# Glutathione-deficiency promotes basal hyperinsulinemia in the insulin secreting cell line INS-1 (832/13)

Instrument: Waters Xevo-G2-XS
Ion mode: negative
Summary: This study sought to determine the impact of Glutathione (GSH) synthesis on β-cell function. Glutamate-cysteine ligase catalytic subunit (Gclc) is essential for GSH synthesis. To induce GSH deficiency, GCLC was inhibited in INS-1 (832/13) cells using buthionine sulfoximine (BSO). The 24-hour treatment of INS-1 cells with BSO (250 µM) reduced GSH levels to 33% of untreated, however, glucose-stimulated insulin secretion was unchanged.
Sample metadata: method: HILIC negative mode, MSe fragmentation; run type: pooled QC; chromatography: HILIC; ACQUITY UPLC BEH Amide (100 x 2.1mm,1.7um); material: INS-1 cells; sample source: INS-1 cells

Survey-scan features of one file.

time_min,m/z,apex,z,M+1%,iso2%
2.30,685.481,1.6e4,-,-,-
2.30,445.270,1.1e4,1,31,-
2.30,886.571,8.7e3,1,58,-
2.30,480.307,8.4e3,-,-,-
2.30,683.469,4.8e3,-,-,-
2.30,582.317,4.6e3,-,-,-
2.30,375.034,4.0e3,-,-,-
2.30,581.306,3.3e3,-,-,-
2.30,301.015,3.2e3,-,-,-
2.30,433.242,2.5e3,-,-,-
2.31,673.479,6.7e4,1,38,12
2.31,773.545,5.5e4,-,-,-
2.31,200.129,3.3e4,1,11,-
2.31,704.464,2.3e4,1,45,-
2.31,419.256,1.7e4,1,25,-
2.31,659.462,1.6e4,-,-,-
2.31,313.238,1.4e4,-,-,-
2.31,170.081,1.1e4,-,-,-
2.31,657.451,9.0e3,-,-,-
2.31,417.241,8.1e3,-,-,-
2.31,1014.810,5.3e3,-,-,-
2.31,335.217,4.9e3,-,-,-
2.31,558.318,4.0e3,-,-,-
2.31,314.236,3.6e3,-,-,-
2.31,281.089,2.9e3,-,-,-
2.33,643.433,3.2e4,1,49,-
2.33,710.476,3.0e4,-,-,-
2.33,265.049,1.6e4,-,-,-
2.33,556.304,1.4e4,1,36,-
2.33,858.544,1.2e4,-,-,-
2.33,873.576,1.1e4,-,-,-
2.33,667.434,1.0e4,1,44,-
2.33,834.529,9.7e3,-,-,-
2.33,307.112,8.1e3,-,-,-
2.33,860.546,7.4e3,-,-,-
2.33,631.435,5.7e3,-,-,-
2.35,712.493,6.2e4,1,45,-
2.35,617.417,1.5e4,1,37,-
2.35,755.488,1.4e4,-,-,-
2.35,720.486,1.2e4,-,-,-
2.35,429.332,1.1e4,1,29,-
2.35,619.430,1.1e4,-,-,-
2.35,684.461,6.3e3,-,-,-
2.35,415.316,5.9e3,-,-,-
2.35,135.970,5.2e3,-,-,-
2.35,641.417,4.5e3,-,-,-
2.35,122.071,4.4e3,-,-,-
2.35,143.070,4.0e3,-,-,-
2.35,323.088,3.6e3,-,-,-
2.35,268.128,3.5e3,-,-,-
2.35,919.584,2.7e3,-,-,-
2.35,502.288,2.4e3,-,-,-
2.35,369.310,2.4e3,-,-,-
2.35,942.592,2.4e3,-,-,-
2.35,245.984,2.2e3,-,-,-
2.36,686.478,4.9e4,1,43,-
2.36,662.475,4.7e4,-,-,-
2.36,723.505,3.8e4,-,-,-
2.36,552.272,3.5e4,1,31,-
2.36,554.286,1.6e4,1,41,-
2.36,676.489,1.5e4,-,-,-
2.36,658.426,8.2e3,-,-,-
2.36,478.293,6.9e3,-,-,-
2.36,500.277,6.3e3,1,40,-
2.36,235.074,6.1e3,-,-,-
2.36,262.084,4.7e3,-,-,-
2.36,295.130,3.3e3,-,-,-
2.36,491.241,2.5e3,-,-,-
2.36,517.256,2.4e3,-,-,-
2.38,236.993,2.2e4,-,-,-
2.38,660.463,1.2e4,1,44,-
2.38,530.286,1.2e4,1,37,-
2.38,242.104,6.2e3,-,-,-
2.38,877.549,4.6e3,-,-,-
2.38,305.079,4.2e3,-,-,-
2.38,137.034,3.7e3,-,-,-
2.38,473.278,3.7e3,-,-,-
2.38,837.574,3.2e3,-,-,-
2.38,532.302,3.0e3,-,-,-
2.38,399.277,2.8e3,-,-,-
2.38,176.842,2.5e3,-,-,-
2.38,333.203,2.3e3,-,-,-
2.40,119.015,2.4e4,-,-,-
2.40,901.547,1.2e4,-,-,-
2.40,337.235,5.8e3,-,-,-
2.40,955.586,5.0e3,1,67,-
2.40,903.561,4.6e3,-,-,-
2.40,210.058,4.0e3,-,-,-
2.40,398.102,3.9e3,-,-,-
2.40,457.234,3.4e3,-,-,-
2.40,425.124,3.2e3,-,-,-
2.42,126.001,5.4e4,-,-,-
2.42,196.993,3.9e4,1,13,-
2.42,256.958,1.8e4,1,19,-
2.42,169.991,1.6e4,-,-,-
2.42,187.008,1.2e4,1,19,-
2.42,202.986,1.1e4,-,-,-
2.42,929.578,1.1e4,-,-,-
2.42,178.982,1.0e4,-,-,-
2.42,506.286,9.4e3,-,-,-
2.42,191.973,9.3e3,-,-,-
2.42,173.957,7.2e3,-,-,-
2.42,221.028,6.6e3,-,-,-
2.42,231.976,6.5e3,-,-,-
2.42,127.001,5.7e3,-,-,-
2.42,233.923,5.1e3,-,-,-
2.42,234.923,4.8e3,-,-,-
2.42,310.139,4.5e3,-,-,-
2.42,292.891,4.2e3,-,-,-
2.42,430.167,2.6e3,-,-,-
2.42,205.160,2.3e3,-,-,-
2.43,201.025,5.4e4,-,-,-
2.43,232.925,3.5e4,-,-,-
2.43,76.969,3.4e4,-,-,-
2.43,155.945,6.8e3,-,-,-
2.43,174.954,5.8e3,-,-,-
2.43,156.943,5.3e3,-,-,-
2.43,338.962,3.2e3,-,-,-
2.43,610.277,3.2e3,-,-,-
2.43,366.167,2.7e3,-,-,-
2.43,300.911,2.5e3,-,-,-
2.43,92.964,2.3e3,-,-,-
2.45,236.989,2.3e4,-,-,-
2.45,141.016,1.7e4,-,-,-
2.45,314.926,7.1e3,-,-,-
2.45,237.990,6.2e3,-,-,-
2.45,194.936,4.2e3,-,-,-
2.45,336.906,3.9e3,-,-,-
2.45,432.315,3.2e3,-,-,-
2.45,279.163,2.5e3,-,-,-
2.45,358.943,2.2e3,-,-,-
2.47,217.001,3.9e4,-,-,-
2.47,137.986,3.2e4,-,-,-
2.47,329.190,1.7e4,1,17,-
2.47,194.048,1.0e4,-,-,-
2.47,189.034,5.8e3,-,-,-
2.47,452.273,4.9e3,-,-,-
2.47,404.275,2.7e3,-,-,-
2.47,451.330,2.4e3,-,-,-
2.47,93.972,2.3e3,-,-,-
2.48,212.223,4.5e4,-,-,-
2.48,401.300,3.8e4,1,21,-
2.48,387.286,1.5e4,-,-,-
2.48,212.339,1.0e4,-,-,-
2.48,202.026,9.8e3,-,-,-
2.48,919.642,5.0e3,-,-,-
2.48,505.340,3.9e3,-,-,-
2.48,663.568,3.2e3,-,-,-
2.48,379.254,3.0e3,-,-,-
2.50,134.314,4.2e4,-,-,-
2.50,156.028,1.0e4,-,-,-
2.50,92.024,7.5e3,-,-,-
2.50,222.974,6.1e3,-,-,-
2.50,891.610,5.1e3,-,-,-
2.50,276.065,4.0e3,-,-,-
2.50,514.321,3.6e3,-,-,-
2.50,162.960,3.3e3,-,-,-
2.50,129.054,3.3e3,-,-,-
2.50,204.972,3.0e3,-,-,-
2.50,218.975,2.6e3,-,-,-
2.50,517.280,2.6e3,-,-,-
2.50,888.561,2.5e3,-,-,-
2.50,944.627,2.2e3,-,-,-
2.52,107.036,4.4e4,-,-,-
2.52,325.066,1.2e4,-,-,-
2.52,159.102,5.9e3,-,-,-
2.52,334.093,5.4e3,-,-,-
2.52,561.352,5.3e3,-,-,-
2.52,883.545,4.0e3,-,-,-
2.52,260.073,3.9e3,-,-,-
2.52,246.981,3.1e3,-,-,-
2.53,96.959,8.7e3,-,-,-
2.53,368.974,5.1e3,-,-,-
2.55,252.091,4.6e4,-,-,-
2.55,217.004,3.8e4,-,-,-
2.55,209.044,2.1e4,-,-,-
2.55,251.088,2.0e4,-,-,-
2.55,111.019,1.1e4,-,-,-
2.55,200.055,7.6e3,-,-,-
2.55,531.278,5.5e3,-,-,-
2.55,311.050,4.9e3,-,-,-
2.55,210.055,4.6e3,-,-,-
2.55,356.076,3.4e3,-,-,-
2.56,614.457,4.3e4,1,33,-
2.56,761.580,3.6e4,-,-,-
2.56,642.486,2.8e4,1,38,-
2.56,787.599,2.8e4,-,-,-
2.56,773.581,2.0e4,-,-,-
2.56,640.474,1.8e4,1,52,-
2.56,616.470,1.8e4,1,36,-
2.56,696.462,1.1e4,-,-,-
2.56,176.977,9.3e3,-,-,-
2.56,255.088,9.2e3,-,-,-
2.56,698.478,7.9e3,-,-,-
2.56,669.502,7.7e3,-,-,-
2.56,668.504,7.1e3,-,-,-
2.56,95.978,6.1e3,-,-,-
2.56,264.087,5.2e3,-,-,-
2.56,727.575,4.5e3,-,-,-
2.56,183.103,3.2e3,-,-,-
